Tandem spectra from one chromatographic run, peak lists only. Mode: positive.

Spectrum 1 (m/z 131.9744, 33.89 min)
62.9300 (0.24); 75.9146 (0.03); 86.0971 (0.05); 88.0049 (0.39); 89.0025 (0.09); 90.9040 (0.38); 97.0101 (1.00); 98.0077 (0.24); 99.0038 (0.12); 100.0146 (0.03); 100.0251 (0.04); 106.0153 (0.20); 107.0131 (0.05); 108.9141 (0.07); 115.9643 (0.21); 116.9725 (0.05); 117.9603 (0.05); 118.0346 (0.03); 121.9664 (0.28); 122.0197 (0.17); 126.9244 (0.06); 128.0160 (0.03)

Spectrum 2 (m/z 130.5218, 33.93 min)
60.0566 (0.02); 68.9943 (0.02); 71.9301 (0.07); 72.0816 (0.05); 72.9380 (0.06); 77.9994 (0.03); 85.0075 (0.03); 87.0047 (1.00); 89.9074 (0.02); 90.9483 (0.04); 96.0098 (0.39); 97.0082 (0.07); 97.0168 (0.02); 99.0138 (0.02); 107.9511 (0.07); 113.9641 (0.41); 120.9658 (0.02); 122.9644 (0.03); 122.9733 (0.02); 125.9610 (0.16)

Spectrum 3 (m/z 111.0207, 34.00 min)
69.0707 (0.02); 78.9998 (0.02); 87.0047 (0.06); 88.0048 (0.42); 97.0101 (1.00); 106.0152 (0.13); 111.0210 (0.03)

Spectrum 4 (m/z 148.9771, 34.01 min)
60.9540 (0.15); 65.0398 (0.19); 67.0301 (0.20); 105.0339 (0.26); 121.0289 (1.00); 121.9665 (0.32)

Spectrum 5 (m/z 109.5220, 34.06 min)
77.9994 (0.03); 86.0070 (0.03); 87.0047 (1.00); 90.9483 (0.02); 96.0099 (0.36)

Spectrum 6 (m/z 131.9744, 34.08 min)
62.9300 (0.24); 72.0451 (0.03); 72.0817 (0.03); 78.9999 (0.03); 86.0354 (0.03); 86.0971 (0.04); 88.0049 (0.49); 89.0027 (0.13); 90.9039 (0.32); 90.9483 (0.04); 92.0106 (0.03); 97.0101 (1.00); 98.0078 (0.33); 99.0038 (0.11); 100.0247 (0.03); 106.0151 (0.13); 107.0133 (0.07); 108.9143 (0.06); 109.0199 (0.03); 115.9643 (0.19); 116.9724 (0.06); 117.9598 (0.05); 118.9676 (0.03); 121.9665 (0.29); 122.0194 (0.21); 126.9245 (0.08)

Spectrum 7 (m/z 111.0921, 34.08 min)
55.0553 (0.02); 69.0707 (0.03); 69.9345 (0.02); 70.0659 (0.02); 78.9951 (0.04); 87.0047 (0.03); 88.0048 (0.45); 97.0100 (1.00); 106.0153 (0.14); 111.0920 (0.21)

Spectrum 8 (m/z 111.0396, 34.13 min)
55.0552 (0.03); 69.0706 (0.02); 69.9346 (0.02); 70.0660 (0.03); 78.9952 (0.05); 87.0048 (0.10); 88.0048 (0.53); 96.0100 (0.03); 97.0100 (1.00); 106.0152 (0.16)

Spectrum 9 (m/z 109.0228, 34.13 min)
53.9460 (0.04); 67.0552 (0.11); 67.9358 (0.54); 81.0704 (0.06); 84.0037 (0.06); 86.0071 (1.00); 95.0123 (0.46); 103.9702 (0.05)

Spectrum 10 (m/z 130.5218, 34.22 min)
57.0707 (0.02); 71.9303 (0.05); 72.0816 (0.06); 72.9380 (0.03); 77.9996 (0.04); 85.0767 (0.03); 87.0047 (1.00); 90.9485 (0.04); 96.0099 (0.42); 97.0081 (0.07); 107.9509 (0.07); 113.0711 (0.02); 113.9640 (0.43); 125.9614 (0.19); 126.9717 (0.02)

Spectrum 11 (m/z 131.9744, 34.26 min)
62.9300 (0.17); 72.9379 (0.03); 75.9174 (0.02); 86.0971 (0.05); 88.0048 (0.51); 89.0027 (0.15); 90.9039 (0.31); 97.0100 (1.00); 98.0077 (0.33); 99.0039 (0.04); 100.0140 (0.03); 100.0248 (0.03); 103.9564 (0.04); 106.0150 (0.15); 107.0130 (0.05); 108.9142 (0.06); 115.9646 (0.18); 116.9724 (0.03); 117.9597 (0.07); 121.9664 (0.23); 122.0196 (0.08); 126.9245 (0.05)

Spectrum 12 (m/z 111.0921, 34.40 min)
57.9359 (0.02); 70.0662 (0.05); 78.9950 (0.03); 78.9998 (0.03); 87.0048 (0.04); 88.0049 (0.52); 97.0101 (1.00); 106.0153 (0.18); 111.0921 (0.33)

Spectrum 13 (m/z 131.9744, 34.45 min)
62.9300 (0.10); 78.9999 (0.03); 86.0357 (0.04); 86.0971 (0.03); 88.0049 (0.51); 89.0026 (0.14); 90.0557 (0.02); 90.9041 (0.14); 97.0101 (1.00); 98.0078 (0.28); 99.0040 (0.12); 100.0145 (0.04); 106.0152 (0.23); 107.0130 (0.08); 108.9144 (0.03); 115.9646 (0.25); 116.9725 (0.05); 117.9599 (0.06); 121.9666 (0.14); 122.0196 (0.29); 126.9246 (0.04)

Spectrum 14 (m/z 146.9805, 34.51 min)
64.9282 (0.15); 105.9543 (0.03); 123.9646 (1.00); 124.0153 (0.14); 142.0250 (0.03); 146.9807 (0.04)

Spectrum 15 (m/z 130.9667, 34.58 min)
71.9301 (0.12); 72.0452 (0.03); 78.9998 (0.04); 80.9320 (0.03); 86.0357 (0.10); 87.0047 (0.34); 88.0049 (0.62); 89.9071 (0.03); 90.9484 (0.05); 92.0110 (0.03); 96.0097 (0.14); 97.0101 (1.00); 104.1127 (0.03); 106.0155 (0.22); 107.9509 (0.11); 113.0716 (0.03); 113.9571 (0.03); 113.9637 (0.16); 115.9645 (0.26); 116.9726 (0.05); 118.9971 (0.03); 120.9656 (0.03); 125.9612 (0.31); 130.9672 (0.03)

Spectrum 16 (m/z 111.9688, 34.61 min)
68.0250 (0.03); 70.0408 (0.10); 70.9427 (0.14); 84.0563 (0.03); 88.0048 (0.03); 88.9532 (0.15); 89.0026 (0.44); 97.0101 (0.09); 98.0078 (1.00); 106.9631 (0.06); 107.0129 (0.16); 111.9686 (0.03)

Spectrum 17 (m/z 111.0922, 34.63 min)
55.0552 (0.02); 69.0708 (0.03); 69.9346 (0.02); 70.0659 (0.03); 78.9951 (0.04); 87.0046 (0.03); 88.0049 (0.52); 97.0101 (1.00); 106.0152 (0.19); 111.0922 (0.20)

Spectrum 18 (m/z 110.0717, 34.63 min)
72.9380 (0.02); 77.9994 (0.03); 87.0047 (1.00); 90.9483 (0.03); 96.0099 (0.36); 110.0717 (0.04)

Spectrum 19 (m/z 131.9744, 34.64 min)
62.9300 (0.23); 75.9139 (0.03); 88.0049 (0.46); 89.0025 (0.12); 90.9040 (0.33); 91.9481 (0.02); 92.0124 (0.03); 97.0101 (1.00); 98.0079 (0.24); 99.0038 (0.10); 100.0249 (0.06); 106.0153 (0.14); 108.9141 (0.06); 115.8526 (0.02); 115.9644 (0.19); 116.9721 (0.05); 117.9601 (0.05); 118.0352 (0.03); 121.9665 (0.28); 122.0198 (0.14); 126.9246 (0.07)

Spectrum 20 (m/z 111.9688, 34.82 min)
70.0409 (0.03); 70.9426 (0.23); 79.9979 (0.03); 88.0051 (0.05); 88.9530 (0.22); 89.0026 (0.44); 97.0102 (0.09); 98.0078 (1.00); 106.9635 (0.15); 107.0130 (0.25); 111.9691 (0.06)

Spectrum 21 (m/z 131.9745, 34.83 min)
55.9353 (0.02); 62.9300 (0.22); 78.9998 (0.03); 86.0970 (0.04); 88.0049 (0.36); 89.0026 (0.16); 90.9039 (0.38); 97.0101 (1.00); 98.0078 (0.32); 99.0038 (0.04); 100.0147 (0.03); 106.0153 (0.28); 107.0129 (0.11); 108.9142 (0.05); 109.0198 (0.03); 115.9645 (0.18); 116.9723 (0.06); 117.9601 (0.07); 121.9664 (0.26); 122.0197 (0.10); 126.9248 (0.07)

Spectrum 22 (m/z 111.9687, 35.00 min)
70.0410 (0.04); 70.0659 (0.05); 70.9427 (0.21); 75.8994 (0.03); 88.0050 (0.04); 88.9529 (0.26); 89.0025 (0.47); 97.0099 (0.13); 98.0078 (1.00); 106.9633 (0.21); 107.0020 (0.04); 107.0131 (0.23); 111.9685 (0.04)

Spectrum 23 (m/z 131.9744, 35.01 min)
62.9300 (0.18); 78.9998 (0.04); 86.0972 (0.04); 88.0049 (0.54); 89.0025 (0.15); 90.9039 (0.31); 97.0101 (1.00); 98.0077 (0.27); 99.0040 (0.04); 100.0144 (0.03); 106.0153 (0.16); 107.0129 (0.04); 108.9143 (0.05); 109.0192 (0.03); 115.9644 (0.19); 116.9724 (0.04); 117.9599 (0.04); 121.9664 (0.22); 122.0198 (0.08); 126.9249 (0.04)

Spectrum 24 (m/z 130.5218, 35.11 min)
72.9380 (0.03); 74.0973 (0.03); 77.9992 (0.04); 85.0075 (0.02); 87.0047 (1.00); 89.9072 (0.02); 89.9407 (0.02); 94.0128 (0.03); 96.0099 (0.39); 97.0082 (0.17); 105.0151 (0.03); 107.9509 (0.03); 113.9641 (0.37); 120.0239 (0.04); 125.9615 (0.11)

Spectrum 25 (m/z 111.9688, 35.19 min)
60.0153 (0.02); 70.0407 (0.04); 70.9426 (0.21); 75.9178 (0.03); 75.9755 (0.03); 88.9530 (0.22); 89.0026 (0.51); 89.8773 (0.03); 97.0100 (0.07); 98.0078 (1.00); 106.9635 (0.15); 107.0129 (0.17); 111.9689 (0.07)

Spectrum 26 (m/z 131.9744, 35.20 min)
62.9300 (0.21); 86.0974 (0.04); 88.0049 (0.41); 89.0027 (0.15); 90.9039 (0.26); 97.0101 (1.00); 98.0077 (0.27); 99.0036 (0.06); 100.0142 (0.04); 100.0250 (0.04); 106.0153 (0.22); 107.0130 (0.07); 108.9141 (0.07); 109.0195 (0.02); 115.9644 (0.21); 116.9726 (0.05); 117.9601 (0.07); 118.0354 (0.03); 121.9664 (0.26); 122.0195 (0.08); 126.9248 (0.05)

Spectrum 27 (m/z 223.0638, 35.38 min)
54.9603 (0.19); 98.0924 (0.21); 153.0339 (0.26); 170.8530 (0.32); 223.0640 (1.00)

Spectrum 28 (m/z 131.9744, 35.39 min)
62.9299 (0.23); 78.9995 (0.04); 86.0973 (0.04); 88.0049 (0.40); 89.0026 (0.10); 90.9039 (0.33); 97.0101 (1.00); 98.0078 (0.25); 100.0144 (0.03); 100.0248 (0.04); 106.0152 (0.25); 107.0129 (0.10); 108.9142 (0.08); 115.9644 (0.21); 116.9722 (0.05); 117.9598 (0.06); 118.0357 (0.04); 121.9665 (0.23); 122.0196 (0.05); 126.9247 (0.07)

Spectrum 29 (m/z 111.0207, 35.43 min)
69.0708 (0.04); 69.9345 (0.02); 78.9951 (0.06); 78.9998 (0.02); 87.0047 (0.07); 88.0048 (0.52); 96.0099 (0.02); 97.0101 (1.00); 106.0153 (0.15); 111.0211 (0.08)

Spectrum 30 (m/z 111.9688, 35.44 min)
63.9577 (0.02); 70.0413 (0.02); 70.0740 (0.03); 70.9427 (0.27); 76.0149 (0.02); 88.0049 (0.05); 88.0788 (0.02); 88.9529 (0.26); 89.0026 (0.58); 92.0102 (0.03); 97.0101 (0.13); 98.0078 (1.00); 106.9634 (0.17); 107.0128 (0.14); 111.9687 (0.05)

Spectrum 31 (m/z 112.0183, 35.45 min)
70.9426 (0.24); 88.0052 (0.04); 88.9529 (0.22); 89.0026 (0.46); 97.0099 (0.05); 98.0078 (1.00); 100.0147 (0.03); 106.9632 (0.16); 107.0128 (0.16)

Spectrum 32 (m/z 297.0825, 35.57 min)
53.9048 (0.21); 57.0709 (0.20); 75.9186 (0.21); 77.8890 (0.18); 91.0583 (0.21); 95.0499 (0.29); 221.1920 (0.22); 267.0007 (0.51); 279.2327 (0.30); 283.0309 (1.00)

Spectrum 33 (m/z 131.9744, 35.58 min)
62.9300 (0.28); 86.0355 (0.03); 86.0971 (0.03); 88.0049 (0.37); 89.0027 (0.11); 90.9040 (0.32); 97.0101 (1.00); 98.0077 (0.26); 99.0038 (0.18); 100.0150 (0.02); 100.0250 (0.05); 106.0153 (0.22); 107.0131 (0.07); 108.9143 (0.06); 109.0194 (0.02); 115.9644 (0.20); 116.9722 (0.07); 117.9597 (0.05); 118.0353 (0.03); 118.9678 (0.02); 121.9665 (0.30); 122.0195 (0.29); 126.9243 (0.05)

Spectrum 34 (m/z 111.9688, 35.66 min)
61.9509 (0.03); 70.0408 (0.04); 70.9426 (0.19); 79.9974 (0.05); 88.0048 (0.04); 88.9529 (0.17); 89.0025 (0.38); 97.0100 (0.09); 98.0078 (1.00); 106.9633 (0.14); 107.0129 (0.17)

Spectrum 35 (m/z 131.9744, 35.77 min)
62.9300 (0.18); 78.9998 (0.04); 86.0972 (0.03); 88.0049 (0.49); 89.0026 (0.11); 90.9039 (0.21); 97.0101 (1.00); 98.0078 (0.32); 99.0037 (0.04); 100.0144 (0.03); 100.0249 (0.03); 103.0099 (0.02); 106.0153 (0.19); 107.0131 (0.06); 108.9145 (0.04); 115.9644 (0.20); 116.9724 (0.06); 117.9598 (0.05); 118.0349 (0.03); 121.9665 (0.19); 122.0195 (0.10); 126.9245 (0.03)

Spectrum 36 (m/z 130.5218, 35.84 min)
71.9301 (0.08); 72.9379 (0.03); 74.0971 (0.02); 75.9211 (0.02); 77.9998 (0.04); 84.0451 (0.04); 87.0047 (1.00); 89.9072 (0.05); 92.0119 (0.03); 96.0100 (0.43); 97.0082 (0.11); 99.0139 (0.03); 107.9512 (0.05); 113.9640 (0.35); 120.0238 (0.03); 121.9578 (0.02); 125.9612 (0.17)

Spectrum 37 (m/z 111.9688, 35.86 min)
70.0409 (0.04); 70.9426 (0.20); 88.0049 (0.07); 88.9529 (0.17); 89.0025 (0.44); 97.0099 (0.11); 98.0078 (1.00); 106.0152 (0.03); 106.9633 (0.12); 107.0129 (0.22); 111.9685 (0.03)

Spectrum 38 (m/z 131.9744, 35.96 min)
62.9300 (0.35); 79.0001 (0.03); 80.9404 (0.03); 86.0355 (0.04); 86.0969 (0.05); 88.0049 (0.42); 89.0027 (0.12); 90.9039 (0.29); 90.9482 (0.02); 97.0101 (1.00); 98.0076 (0.27); 99.0041 (0.12); 100.0144 (0.04); 100.0248 (0.04); 104.0857 (0.02); 106.0153 (0.18); 107.0128 (0.03); 108.9142 (0.04); 109.0197 (0.03); 115.9644 (0.22); 117.9601 (0.06); 118.0349 (0.05); 118.9677 (0.03); 121.9664 (0.40); 122.0196 (0.36); 126.9243 (0.07)

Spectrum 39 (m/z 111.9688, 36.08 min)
59.9313 (0.03); 63.0460 (0.03); 70.0409 (0.05); 70.9426 (0.16); 79.9975 (0.06); 88.9531 (0.22); 89.0026 (0.57); 97.0101 (0.14); 98.0078 (1.00); 100.9644 (0.03); 106.9635 (0.14); 107.0127 (0.24); 111.9691 (0.05)

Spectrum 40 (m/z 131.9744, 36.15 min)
60.0454 (0.03); 62.9300 (0.31); 62.9814 (0.02); 78.9997 (0.05); 86.0969 (0.04); 88.0049 (0.56); 89.0025 (0.12); 90.9039 (0.41); 97.0101 (1.00); 98.0077 (0.33); 99.0038 (0.05); 100.0248 (0.05); 106.0153 (0.18); 107.0129 (0.08); 108.9142 (0.07); 111.1017 (0.02); 115.9643 (0.19); 116.9724 (0.07); 117.9598 (0.08); 118.0350 (0.04); 121.9663 (0.30); 122.0198 (0.07); 126.9248 (0.08)

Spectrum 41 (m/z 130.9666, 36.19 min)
71.9300 (0.05); 78.9998 (0.04); 87.0047 (0.52); 88.0049 (0.55); 89.9069 (0.04); 90.9483 (0.03); 94.0134 (0.02); 96.0099 (0.22); 97.0101 (1.00); 106.0153 (0.24); 107.9510 (0.06); 113.9640 (0.23); 115.9644 (0.20); 116.9724 (0.06); 121.9581 (0.03); 125.9612 (0.13); 130.9667 (0.03)

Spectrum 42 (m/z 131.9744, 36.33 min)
62.9300 (0.24); 72.9380 (0.03); 86.0972 (0.06); 88.0049 (0.47); 89.0026 (0.13); 90.9039 (0.35); 92.0094 (0.03); 92.1242 (0.02); 92.8707 (0.02); 97.0101 (1.00); 98.0077 (0.26); 99.0037 (0.04); 100.0145 (0.03); 106.0152 (0.22); 115.9646 (0.20); 116.9726 (0.05); 117.9599 (0.06); 118.0351 (0.03); 121.9665 (0.27); 122.0194 (0.06); 126.9246 (0.05)

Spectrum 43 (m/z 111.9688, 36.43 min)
68.0071 (0.02); 70.0408 (0.05); 70.0661 (0.03); 70.9427 (0.18); 75.9190 (0.02); 88.0048 (0.06); 88.9530 (0.16); 89.0026 (0.39); 97.0100 (0.09); 98.0078 (1.00); 106.0151 (0.03); 106.9638 (0.10); 107.0130 (0.14); 111.9687 (0.03)

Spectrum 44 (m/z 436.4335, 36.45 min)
57.0710 (0.46); 64.0748 (0.06); 71.0865 (0.35); 75.0269 (0.08); 75.9159 (0.06); 77.0425 (0.17); 79.0218 (0.21); 81.0009 (0.13); 85.1019 (0.24); 91.0580 (0.13); 92.0104 (0.07); 93.0374 (0.42); 95.0166 (0.38); 105.0733 (0.07); 117.0737 (0.31); 131.0893 (0.07); 135.0840 (0.15); 293.0240 (0.07); 301.2933 (0.17); 357.3548 (1.00); 413.4190 (0.12); 436.4359 (0.17)

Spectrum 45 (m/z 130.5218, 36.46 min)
57.0707 (0.03); 60.0566 (0.03); 71.9303 (0.04); 72.9382 (0.04); 74.0972 (0.04); 75.9609 (0.03); 77.9996 (0.03); 87.0047 (1.00); 89.9072 (0.04); 96.0100 (0.51); 97.0081 (0.16); 105.0150 (0.04); 107.9510 (0.08); 113.9641 (0.38); 115.0921 (0.03); 125.9612 (0.19)

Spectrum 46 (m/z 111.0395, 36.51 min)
78.9951 (0.02); 78.9999 (0.02); 87.0047 (0.09); 88.0049 (0.54); 96.0099 (0.04); 97.0101 (1.00); 106.0153 (0.20)

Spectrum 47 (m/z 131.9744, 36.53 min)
57.9359 (0.02); 62.9300 (0.18); 79.0002 (0.03); 79.9973 (0.02); 86.0359 (0.03); 86.0972 (0.05); 88.0049 (0.57); 89.0026 (0.12); 90.9040 (0.28); 97.0101 (1.00); 98.0077 (0.37); 99.0038 (0.10); 100.0246 (0.04); 104.0091 (0.02); 106.0152 (0.21); 107.0130 (0.08); 108.9142 (0.04); 115.9645 (0.23); 116.9722 (0.04); 117.9598 (0.06); 121.9664 (0.26); 122.0197 (0.29); 126.9247 (0.06)

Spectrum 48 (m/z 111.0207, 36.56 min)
78.9951 (0.03); 78.9999 (0.03); 87.0047 (0.05); 88.0049 (0.47); 97.0101 (1.00); 106.0153 (0.18); 111.0210 (0.05)

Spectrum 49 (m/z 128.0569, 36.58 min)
59.9314 (0.05); 85.0076 (0.17); 85.0513 (0.04); 86.0356 (0.36); 94.0127 (0.06); 128.0569 (1.00)

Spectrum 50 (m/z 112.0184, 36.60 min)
70.0407 (0.06); 70.0536 (0.04); 70.9426 (0.11); 75.9201 (0.02); 88.0047 (0.03); 88.9530 (0.07); 89.0026 (0.45); 97.0099 (0.05); 98.0078 (1.00); 106.9633 (0.05); 107.0129 (0.17)

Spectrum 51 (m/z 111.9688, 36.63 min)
70.0408 (0.05); 70.0534 (0.09); 70.9427 (0.12); 71.0371 (0.02); 73.0094 (0.02); 75.9936 (0.03); 79.9977 (0.02); 85.0389 (0.02); 88.0049 (0.08); 88.9531 (0.12); 89.0026 (0.48); 97.0101 (0.10); 98.0077 (1.00); 105.8882 (0.02); 106.9634 (0.04); 107.0129 (0.20)

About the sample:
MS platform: Q Exactive
Study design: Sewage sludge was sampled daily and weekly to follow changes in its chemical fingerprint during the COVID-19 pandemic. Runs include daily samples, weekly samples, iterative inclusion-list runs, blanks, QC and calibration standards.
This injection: method: iterative inclusion list acquisition; run type: blank
Title: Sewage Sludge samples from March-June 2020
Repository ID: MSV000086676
